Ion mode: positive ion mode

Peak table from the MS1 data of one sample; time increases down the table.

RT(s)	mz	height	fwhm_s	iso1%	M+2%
986	700.668	3.7e1	5	-	-
986	559.497	3.1e1	5	-	-
986	102.090	3.0e1	6	-	-
986	730.725	2.9e1	3	-	-
986	518.457	2.8e1	4	-	-
987	680.680	5.9e1	10	-	-
987	642.583	5.9e1	5	-	-
987	635.627	5.7e1	5	-	-
987	570.594	5.0e1	4	-	-
987	793.560	4.1e1	4	-	-
987	724.664	3.0e1	6	-	-
987	492.455	2.5e1	8	-	-
987	519.455	1.7e1	6	-	-
987	766.723	1.5e1	5	-	-
987	764.717	1.4e1	5	-	-
987	603.553	6.5e1	18	-	-
987	614.551	6.5e1	9	-	-
987	577.540	6.4e1	7	-	-
987	512.518	5.7e1	4	-	-
987	617.575	5.5e1	12	-	-
987	631.596	4.2e1	4	-	-
987	484.484	3.4e1	5	-	-
987	443.340	2.9e1	5	-	-
987	504.455	2.4e1	6	-	-
988	534.495	6.0e1	9	-	-
988	510.500	5.6e1	4	-	-
988	551.524	5.6e1	18	-	-
988	692.692	5.4e1	10	-	-
988	623.626	5.3e1	5	-	-
988	469.928	2.5e1	7	-	-
988	1199.762	2.4e1	6	-	-
988	507.475	2.4e1	5	-	-
988	495.474	2.1e1	4	-	-
988	686.641	5.2e1	6	-	-
988	649.630	5.1e1	7	-	-
988	656.589	5.0e1	4	-	-
988	171.146	1.9e1	13	-	-
988	147.930	1.8e1	7	-	-
988	516.469	1.8e1	4	-	-
989	496.480	5.3e1	9	43	-
989	710.650	3.8e1	6	-	-
989	749.524	3.4e1	5	-	-
989	385.280	2.9e1	6	-	-
989	544.484	2.8e1	5	-	-
989	434.359	2.4e1	4	-	-
989	136.022	1.7e1	10	-	-
989	664.669	6.9e1	15	-	-
989	640.615	5.0e1	5	-	-
989	684.637	4.4e1	13	-	-
989	696.654	3.7e1	3	-	-
989	702.871	3.7e1	4	-	-
989	470.461	2.4e1	7	-	-
989	683.585	2.2e1	5	-	-
990	638.646	7.1e1	11	-	-
990	532.480	4.3e1	8	-	-
990	682.634	4.1e1	3	-	-
990	714.688	3.3e1	6	-	-
990	492.444	3.1e1	3	-	-
990	487.359	3.0e1	3	-	-
990	732.739	3.0e1	7	-	-
990	115.085	2.5e1	12	-	-
990	102.127	1.3e1	9	-	-
990	444.355	1.0e1	5	-	-
990	526.522	6.6e1	2	-	-
990	619.587	6.0e1	2	-	-
990	631.585	5.8e1	15	-	-
990	399.304	3.9e1	3	-	-
990	482.457	3.5e1	5	-	-
990	724.703	2.5e1	6	-	-
990	710.678	2.5e1	3	-	-
991	574.534	6.5e1	5	-	-
991	633.606	5.8e1	18	-	-
991	657.601	4.3e1	6	-	-
991	443.330	3.4e1	5	-	-
991	716.694	3.2e1	6	-	-
991	623.615	5.9e1	8	-	-
991	666.678	5.6e1	5	-	-
991	563.525	4.9e1	6	-	-
991	679.686	3.7e1	4	-	-
991	693.685	3.2e1	11	-	-
991	745.709	1.8e1	5	-	-
992	560.513	6.4e1	7	-	-
992	541.541	3.1e1	9	-	-
992	338.344	3.1e1	4	-	-
992	726.670	2.8e1	5	-	-
992	102.085	2.8e1	4	-	-
992	324.325	1.8e1	4	-	-
992	870.767	1.7e1	8	-	-
992	129.988	3.8e1	39	-	-
992	511.497	3.3e1	23	-	-
992	756.719	1.9e1	7	-	-
993	577.539	5.7e1	9	-	-
993	217.105	1.8e1	5	-	-
993	656.582	7.1e1	3	-	-
993	612.646	3.3e1	3	-	-
993	619.465	2.5e1	5	-	-
993	712.661	2.3e1	5	-	-
993	393.300	1.9e1	4	-	-
993	111.516	1.1e1	3	-	-
994	526.531	6.3e1	6	-	-
994	540.546	6.3e1	3	-	-
994	589.538	5.7e1	9	-	-
994	656.596	5.2e1	4	-	-
994	520.483	5.2e1	12	-	-
994	549.511	4.2e1	7	-	-
994	484.489	3.9e1	6	-	-
994	525.518	3.8e1	3	-	-
994	186.149	2.3e1	7	-	-
994	614.547	6.3e1	4	-	-
994	651.644	6.0e1	5	-	-
994	645.598	5.4e1	23	-	-
994	586.530	5.0e1	7	-	-
994	589.549	5.0e1	12	-	-
994	443.340	3.3e1	3	-	-
994	537.906	1.8e1	6	-	-
994	736.713	1.6e1	5	-	-
995	555.562	3.7e1	10	-	-
995	542.555	3.7e1	6	-	-
995	684.648	3.6e1	4	-	-
995	612.180	3.1e1	8	-	-
995	655.580	2.9e1	6	-	-
995	652.561	2.0e1	6	-	-
995	517.441	1.8e1	7	-	-
995	475.406	1.2e1	3	-	-
995	786.759	1.0e1	4	-	-
995	546.496	5.8e1	9	-	-
995	643.600	3.8e1	4	-	-
995	689.648	3.7e1	4	-	-
995	506.466	3.5e1	7	-	-
995	558.488	3.4e1	4	-	-
995	611.187	3.3e1	7	-	-
995	519.460	3.0e1	9	-	-
995	641.565	3.0e1	4	-	-
995	112.017	2.3e1	5	-	-
995	486.508	2.2e1	4	-	-
995	505.455	1.7e1	4	-	-
996	652.653	6.5e1	10	-	-
996	362.926	5.3e1	8	-	-
996	532.470	4.0e1	5	-	-
996	639.657	3.1e1	5	-	-
996	519.472	1.8e1	6	-	-
996	170.094	1.8e1	7	-	-
996	579.566	7.1e1	9	-	-
996	548.505	7.1e1	5	-	-
996	607.593	7.1e1	5	-	-
996	265.960	6.9e1	7	-	-
996	628.564	5.9e1	7	-	-
996	510.497	5.6e1	4	-	-
996	610.186	4.9e1	5	-	-
996	670.615	4.6e1	6	-	-
996	677.674	4.4e1	3	-	-
996	682.627	4.3e1	5	-	-
996	556.570	4.0e1	5	-	-
996	441.339	3.3e1	4	-	-
996	516.446	1.8e1	6	-	-
996	476.417	1.2e1	4	-	-
997	265.963	7.0e1	16	-	-
997	529.414	5.2e1	4	-	-
997	659.612	4.2e1	12	-	-
997	545.483	2.8e1	3	-	-
997	103.959	2.8e1	7	-	-
997	693.703	2.7e1	4	-	-
997	744.705	2.6e1	5	-	-
997	569.461	2.0e1	6	-	-
997	838.824	1.9e1	4	-	-
997	105.954	1.3e1	4	-	-
997	615.556	4.1e1	7	-	-
997	530.451	3.8e1	7	-	-
997	533.474	3.0e1	6	-	-
997	407.332	2.7e1	12	-	-
997	492.446	2.5e1	3	-	-
997	304.973	1.4e1	3	-	-
998	674.658	6.3e1	5	-	-
998	362.930	5.9e1	3	-	-
998	523.495	4.6e1	14	-	-
998	629.569	4.1e1	4	-	-
998	547.489	3.8e1	8	-	-
998	599.521	3.2e1	4	-	-
998	511.493	2.9e1	5	-	-
998	313.227	2.6e1	4	-	-
998	531.386	2.6e1	6	-	-
998	571.482	2.4e1	5	-	-
998	557.462	2.3e1	5	-	-
998	421.328	2.1e1	4	-	-
998	605.883	1.6e1	7	-	-
998	649.634	6.8e1	9	-	-
998	537.510	4.7e1	9	-	-
998	485.367	4.0e1	7	-	-
998	675.647	3.9e1	4	-	-
998	544.484	3.5e1	3	-	-
999	624.628	6.7e1	7	-	-
999	688.659	5.8e1	18	-	-
999	642.593	4.0e1	4	-	-
999	399.299	3.4e1	4	-	-
1000	609.600	6.8e1	5	-	-
1000	663.653	4.7e1	4	-	-
1000	570.586	3.8e1	5	-	-
1000	703.450	3.8e1	5	-	-
1000	518.460	3.6e1	10	-	-
1000	708.716	3.4e1	3	-	-
1000	466.423	3.1e1	6	-	-
1000	685.633	2.7e1	5	-	-
1000	530.841	2.1e1	6	-	-
1000	171.149	1.4e1	4	-	-
1000	658.608	6.9e1	5	-	-
1000	406.332	6.4e1	8	-	-
1000	674.647	5.9e1	5	-	-
1000	436.345	4.0e1	5	-	-
1000	669.594	2.9e1	6	-	-
1000	605.894	2.0e1	14	-	-
1000	365.887	1.5e1	4	-	-
1001	644.610	7.2e1	3	-	-
1001	565.551	6.8e1	5	-	-
1001	635.613	6.4e1	5	-	-
1001	498.499	4.2e1	8	-	-
1001	494.464	3.7e1	9	-	-
1001	673.626	3.2e1	11	-	-
1001	675.661	3.2e1	8	-	-
1001	537.907	2.3e1	5	-	-
1001	741.858	1.8e1	6	-	-
1001	588.549	7.0e1	4	-	-
1001	415.277	6.5e1	7	-	-
1001	560.512	6.3e1	5	-	-
1001	534.497	6.1e1	6	-	-
1001	341.252	1.7e1	3	-	-
1002	783.565	5.7e1	2	-	-
1002	362.926	5.5e1	10	-	-
1002	732.732	3.7e1	15	-	-
1002	558.505	3.6e1	8	-	-
1002	514.535	3.2e1	3	-	-
1002	186.145	2.4e1	8	-	-
1002	762.726	1.9e1	5	-	-
1002	583.592	5.0e1	6	-	-
1002	561.515	4.2e1	4	-	-
1002	136.019	2.1e1	11	-	-
1002	542.437	1.3e1	4	-	-
1002	112.012	1.0e1	2	-	-
1003	656.602	5.7e1	7	-	-
1003	627.552	3.9e1	13	-	-
1003	655.595	3.6e1	4	-	-
1003	706.716	3.6e1	4	-	-
1003	399.314	3.2e1	3	-	-
1003	639.671	3.0e1	5	-	-
1003	634.874	2.5e1	4	-	-
1003	491.419	2.0e1	8	-	-
1003	633.612	6.1e1	8	-	-
1003	704.688	5.0e1	8	-	-
1003	702.669	4.7e1	9	-	-
1003	653.554	2.9e1	5	-	-
1003	456.452	1.5e1	3	-	-
1004	638.645	7.2e1	4	-	-
1004	642.600	5.4e1	4	-	-
1004	718.712	4.5e1	14	-	-
1004	498.502	3.9e1	5	-	-
1004	770.832	3.3e1	4	-	-
1004	619.451	3.1e1	5	-	-
1004	712.656	2.9e1	9	-	-
1004	497.477	2.9e1	5	-	-
1004	752.717	1.7e1	4	-	-
1004	602.554	7.4e1	6	-	-
1004	664.662	6.5e1	6	-	-
1004	666.671	5.4e1	13	-	-
1004	575.522	5.1e1	5	-	-
1004	677.656	3.6e1	5	-	-
1004	746.747	2.3e1	9	-	-
1004	401.938	2.2e1	4	-	-
1004	515.355	2.1e1	5	-	-
1004	197.976	1.9e1	9	-	-
1004	502.437	1.7e1	6	-	-
1005	540.539	6.9e1	10	-	-
1005	563.526	5.8e1	9	-	-
1005	617.579	5.6e1	6	-	-
1005	520.478	5.1e1	13	-	-
1005	561.507	4.1e1	4	-	-
1005	703.683	3.2e1	12	-	-
1005	870.762	2.1e1	5	-	-
1005	605.897	2.0e1	5	-	-
1005	674.634	6.9e1	3	-	-
1005	628.568	5.5e1	7	-	-
1005	645.606	5.3e1	4	-	-
1005	549.507	4.8e1	2	-	-
1005	661.625	4.6e1	4	-	-
1005	498.898	4.5e1	8	-	-
1005	671.614	3.5e1	6	-	-
1005	720.697	3.2e1	5	-	-
1005	338.334	3.1e1	6	-	-
1005	673.879	2.1e1	11	-	-
1005	185.111	1.4e1	7	-	-
1006	579.557	6.9e1	8	-	-
1006	577.536	6.3e1	9	-	-
1006	512.506	5.1e1	4	-	-
1006	714.685	3.8e1	5	-	-
1006	399.305	3.4e1	4	-	-
1006	685.633	3.3e1	3	-	-
1006	663.461	2.7e1	5	-	-
1006	571.481	2.6e1	4	-	-
1006	740.722	2.0e1	4	-	-
1006	102.123	1.2e1	5	-	-
1006	603.552	5.9e1	3	-	-
1006	509.477	2.6e1	6	-	-
1006	478.432	2.5e1	10	-	-
1006	722.745	2.2e1	5	-	-
1006	758.703	2.2e1	3	-	-
1006	490.439	1.5e1	3	-	-
1007	546.494	5.8e1	11	-	-
1007	600.538	5.8e1	16	-	-
1007	537.508	5.1e1	7	-	-
1007	629.568	5.1e1	4	-	-
1007	583.602	4.6e1	3	-	-
1007	657.604	4.5e1	8	-	-
1007	696.644	4.3e1	4	-	-
1007	492.448	2.9e1	12	-	-
1007	149.932	1.9e1	13	-	-
1007	503.427	1.8e1	2	-	-
1007	530.825	1.7e1	6	-	-
1007	391.287	5.9e1	4	-	-
1007	553.545	5.9e1	4	-	-
1007	498.908	4.5e1	8	-	-
1007	544.487	2.9e1	4	-	-
1007	504.448	2.9e1	17	-	-
1008	588.535	6.9e1	5	-	-
1008	656.591	5.4e1	4	-	-
1008	692.700	5.3e1	14	-	-
1008	563.519	5.1e1	3	-	-
1008	589.550	4.6e1	7	-	-
1008	684.620	4.0e1	4	-	-
1008	741.698	1.5e1	5	-	-
1008	401.289	1.2e1	4	-	-
1008	548.508	7.4e1	7	-	-
1008	621.601	7.4e1	16	-	-
1008	649.625	6.0e1	9	-	-
1008	643.586	4.4e1	5	-	-
1008	569.583	4.3e1	5	-	-
1008	685.619	3.5e1	4	-	-
1008	653.684	2.5e1	4	-	-
1008	136.023	2.1e1	10	-	-
1008	294.936	1.2e1	3	-	-
1009	617.564	6.6e1	8	-	-
1009	508.483	5.6e1	8	-	-
1009	534.499	5.5e1	6	-	-
1009	686.655	5.4e1	15	-	-
1009	704.703	5.0e1	10	-	-
1009	675.645	4.9e1	6	-	-
1009	601.534	4.8e1	25	-	-
1009	655.583	3.7e1	6	-	-
1009	589.534	6.2e1	12	-	-
1009	512.513	5.4e1	11	-	-
1009	542.555	3.9e1	2	-	-
1009	639.654	3.6e1	6	-	-
1009	627.579	3.5e1	3	-	-
1009	741.877	2.0e1	4	-	-
1010	635.625	6.5e1	10	-	-
1010	672.634	5.9e1	30	-	-
1010	656.602	5.5e1	3	-	-
1010	498.495	4.3e1	11	-	-
1010	667.586	2.6e1	7	-	-
1010	556.457	1.7e1	6	-	-
1010	591.558	6.6e1	27	-	-
1010	575.533	5.2e1	7	-	-
1010	146.980	4.5e1	3	-	-
1010	677.667	4.0e1	5	-	-
1010	555.560	3.9e1	5	-	-
1010	556.565	3.5e1	6	-	-
1010	480.446	3.0e1	9	-	-
1010	355.272	2.4e1	5	-	-
1010	707.718	2.3e1	4	-	-
1011	619.590	7.1e1	13	-	-
1011	548.516	6.6e1	2	-	-
1011	560.510	6.2e1	10	-	-
1011	520.481	5.7e1	11	-	-
1011	103.953	2.3e1	13	-	-
1011	499.398	1.9e1	3	-	-
1011	304.976	1.7e1	10	-	-
1011	510.495	6.0e1	17	53	-
1011	537.518	4.2e1	4	-	-
1011	533.473	3.8e1	4	-	-
1011	559.487	3.3e1	3	-	-
1011	457.313	3.2e1	6	-	-
1011	545.463	2.9e1	6	-	-
1011	313.234	2.3e1	27	-	-
1011	128.951	1.3e1	3	-	-
1012	567.561	6.8e1	11	-	-
1012	651.650	5.6e1	12	-	-
1012	684.630	4.8e1	3	-	-
1012	698.648	4.7e1	12	-	-
1012	504.452	3.0e1	3	-	-
1012	326.877	2.8e1	13	-	-
1012	421.332	2.1e1	2	-	-
1012	574.534	7.3e1	4	-	-
1012	534.491	6.0e1	6	-	-
1012	670.627	5.4e1	4	-	-
1012	506.462	3.3e1	12	-	-
1012	770.832	2.5e1	4	-	-
1012	493.459	2.2e1	4	-	-
1012	742.682	1.9e1	5	-	-
1012	503.432	1.8e1	5	-	-
1012	677.558	1.8e1	4	-	-
1013	541.118	5.1e1	5	-	-
1013	537.158	3.9e1	4	-	-
1013	584.499	2.6e1	3	-	-
